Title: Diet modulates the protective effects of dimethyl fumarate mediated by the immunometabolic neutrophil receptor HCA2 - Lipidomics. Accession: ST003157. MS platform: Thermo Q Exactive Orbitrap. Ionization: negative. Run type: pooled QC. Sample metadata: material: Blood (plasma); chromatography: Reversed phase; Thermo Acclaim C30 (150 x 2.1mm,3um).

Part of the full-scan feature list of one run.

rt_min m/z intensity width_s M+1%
11.51 890.552 1.0e5 19 -
11.51 1010.596 9.5e4 16 -
11.51 1727.163 9.1e4 38 -
11.51 405.190 8.8e4 53 -
11.51 1096.528 8.5e4 41 -
11.51 1902.148 8.3e4 13 -
11.51 1879.111 8.0e4 13 81
11.51 1811.122 7.8e4 13 98
11.51 2092.092 7.5e4 13 -
11.51 2878.666 6.9e4 19 -
11.56 1170.532 6.2e5 15 48
11.56 892.609 5.6e5 19 57
11.56 876.539 4.5e5 13 53
11.56 1238.516 3.8e5 15 52
11.56 956.540 2.4e5 19 51
11.56 872.565 2.2e5 33 48
11.56 990.576 2.1e5 15 60
11.56 1024.527 2.1e5 19 40
11.56 1306.504 1.8e5 13 -
11.56 1116.561 1.6e5 16 49
11.56 2024.108 1.5e5 16 110
11.56 1092.513 1.5e5 13 -
11.56 1051.546 1.2e5 48 65
11.56 940.553 1.1e5 15 -
11.56 1119.533 8.3e4 13 -
11.56 1164.516 7.5e4 12 -
11.56 1912.126 6.5e4 16 -
11.62 789.616 2.8e5 15 53
11.62 1618.945 1.6e5 12 89
11.62 609.342 5.7e4 41 -
11.67 878.516 6.0e5 12 -
11.67 946.503 4.1e5 12 -
11.67 762.567 4.1e5 19 44
11.67 792.580 3.4e5 19 49
11.67 879.662 3.1e5 16 -
11.67 780.593 1.7e5 16 51
11.71 814.599 3.1e5 16 46
11.71 1802.178 2.8e5 16 122
11.71 1220.547 2.3e5 25 51
11.71 1870.167 1.8e5 16 128
11.71 1938.154 1.2e5 19 134
11.71 1006.553 1.0e5 25 -
11.71 818.534 9.9e4 12 -
11.71 1074.537 8.9e4 19 -
11.71 760.551 7.5e4 16 -
11.77 1666.203 6.2e5 13 111
11.77 1642.202 6.2e5 16 89
11.77 788.583 5.6e5 16 48
11.77 1784.206 5.0e5 13 103
11.77 894.623 4.5e5 16 53
11.77 1152.560 4.4e5 22 52
11.77 1734.190 4.0e5 13 110
11.77 1554.148 3.4e5 13 105
11.77 1026.538 3.1e5 19 50
11.77 913.584 3.0e5 13 -
11.77 1852.195 2.9e5 13 124
11.77 1778.177 2.9e5 22 79
11.77 870.580 2.7e5 16 65
11.77 1094.524 2.4e5 19 52
11.77 788.546 2.0e5 13 -
11.77 1921.182 1.9e5 13 68
11.77 938.567 1.5e5 19 47
11.77 897.598 1.4e5 19 -
11.77 1162.514 1.4e5 19 -
11.77 1656.223 1.2e5 17 -
11.77 1030.600 1.1e5 19 -
11.77 1989.170 1.1e5 13 -
11.77 1098.587 9.3e4 19 -
11.77 728.562 8.5e4 13 -
11.77 965.586 7.2e4 13 -
11.77 1982.138 6.6e4 30 -
11.82 1804.189 6.3e5 19 95
11.82 361.164 5.4e5 56 18
11.82 758.572 5.2e5 19 42
11.82 1896.178 4.2e5 17 119
11.82 1472.884 3.8e5 13 74
11.82 1710.189 3.6e5 22 99
11.82 846.580 3.5e5 22 -
11.82 886.581 3.2e5 22 52
11.82 871.626 2.7e5 27 -
11.82 2573.804 2.3e5 13 -
11.82 1964.163 2.2e5 19 133
11.82 1846.165 2.1e5 22 79
11.82 2547.794 1.9e5 13 92
11.82 1630.206 1.8e5 13 112
11.82 962.611 1.8e5 19 62
11.82 2708.775 1.8e5 13 -
11.82 900.635 1.8e5 19 60
11.82 1698.192 1.5e5 13 -
11.82 2639.784 1.5e5 13 160
11.82 2684.771 1.4e5 13 -
11.82 2032.153 1.3e5 19 114
11.82 2614.771 1.2e5 13 97
11.82 1914.154 1.1e5 34 116
11.82 2076.138 1.1e5 30 72
11.82 1078.563 9.8e4 31 -
11.82 849.585 9.0e4 41 -
11.82 1819.168 9.0e4 19 -
11.82 1726.178 8.9e4 22 -
11.82 2775.753 8.7e4 13 119
11.82 2101.140 8.5e4 16 -
11.82 1728.176 8.3e4 19 -
11.82 1974.117 7.8e4 31 -
11.82 1862.154 7.7e4 25 96
11.82 1008.548 7.5e4 33 -
11.82 1768.181 7.1e4 22 -
11.82 2050.126 6.7e4 33 -
11.89 1002.539 4.4e5 17 50
11.89 1070.527 3.7e5 22 63
11.89 841.648 3.7e5 13 54
11.89 1138.515 2.6e5 29 67
11.89 1940.163 2.2e5 28 104
11.89 873.603 2.2e5 24 -
11.89 938.612 1.9e5 33 61
11.89 1206.503 1.5e5 26 -
11.89 856.679 1.5e5 22 -
11.89 954.570 1.4e5 30 68
11.89 941.591 1.1e5 24 -
11.89 1906.128 9.9e4 29 -
11.89 1022.555 7.9e4 34 -
11.89 1230.499 7.8e4 22 -
11.89 1054.558 7.3e4 24 -
11.89 1930.136 7.1e4 25 96
11.89 1950.115 6.9e4 17 -
11.93 910.520 2.6e5 13 59
11.93 914.567 1.7e5 33 -
11.93 2008.153 1.4e5 28 112
11.93 1006.600 1.4e5 30 54
11.93 852.539 1.2e5 12 -
11.93 1780.179 1.2e5 28 -
11.93 1009.579 1.0e5 26 67
11.93 835.608 8.5e4 14 -
11.93 1983.145 7.7e4 49 -
11.93 986.568 7.0e4 16 -
11.99 878.554 2.2e5 14 50
11.99 982.555 1.7e5 31 -
11.99 1050.543 1.3e5 26 -
11.99 906.586 1.1e5 11 61
11.99 946.543 1.1e5 11 58
11.99 1142.579 1.1e5 28 -
11.99 1118.530 9.8e4 24 77
11.99 1576.191 9.7e4 14 78
11.99 853.582 9.0e4 14 -
11.99 1288.534 9.0e4 30 69
11.99 984.561 7.7e4 48 -
11.99 974.574 6.6e4 14 -
11.99 1042.559 5.3e4 15 -
12.03 704.562 3.9e5 18 44
12.03 850.646 1.8e5 14 49
12.03 908.640 1.3e5 33 66
12.03 1074.589 1.2e5 32 55
12.03 1333.524 1.0e5 22 -
12.03 1603.211 1.0e5 15 65
12.03 1077.561 9.8e4 33 -
12.03 1210.565 7.8e4 22 -
12.03 1145.552 7.3e4 22 -
12.03 900.557 7.1e4 14 -
12.03 1186.518 7.0e4 22 71
12.03 833.572 6.8e4 10 -
12.03 968.545 6.8e4 14 -
12.03 894.550 6.2e4 12 -
12.03 1058.562 5.7e4 21 -
12.03 1036.534 4.9e4 12 -
12.08 1466.877 5.4e5 14 78
12.08 1196.548 4.3e5 32 57
12.08 1264.534 2.5e5 28 64
12.08 1400.511 1.0e5 22 69
12.08 815.633 1.0e5 16 -
12.08 837.585 8.1e4 18 -
12.08 1254.504 6.3e4 18 -
12.08 1213.538 6.2e4 18 -
12.08 1680.225 6.0e4 22 111
12.08 1817.205 5.2e4 9 91
12.08 1749.217 4.7e4 9 -
12.08 1876.162 4.4e4 12 -
12.13 936.599 4.7e5 16 52
12.13 752.563 2.8e5 11 47
12.13 926.573 2.7e5 18 52
12.13 808.588 2.2e5 16 43
12.13 1072.575 1.7e5 16 64
12.13 859.589 1.5e5 18 41
12.13 1130.535 1.1e5 15 74
12.13 1534.864 7.1e4 14 -
12.13 1208.553 6.8e4 13 76
12.13 1171.535 6.7e4 27 -
12.13 1342.476 5.7e4 20 -
12.13 780.563 5.5e4 13 -
12.13 1415.867 4.8e4 8 -
12.13 1849.159 4.3e4 11 -
12.13 1414.530 3.7e4 13 -
12.13 1410.464 3.5e4 15 -
12.16 1004.587 2.6e5 18 62
12.16 1140.563 1.2e5 16 60
12.16 786.615 8.6e4 13 44
12.16 674.516 7.9e4 11 -
12.16 1198.527 7.5e4 13 66
12.16 740.608 6.8e4 8 41
12.16 1278.554 6.3e4 18 -
12.16 1468.500 6.2e4 18 -
12.16 844.653 4.6e4 11 -
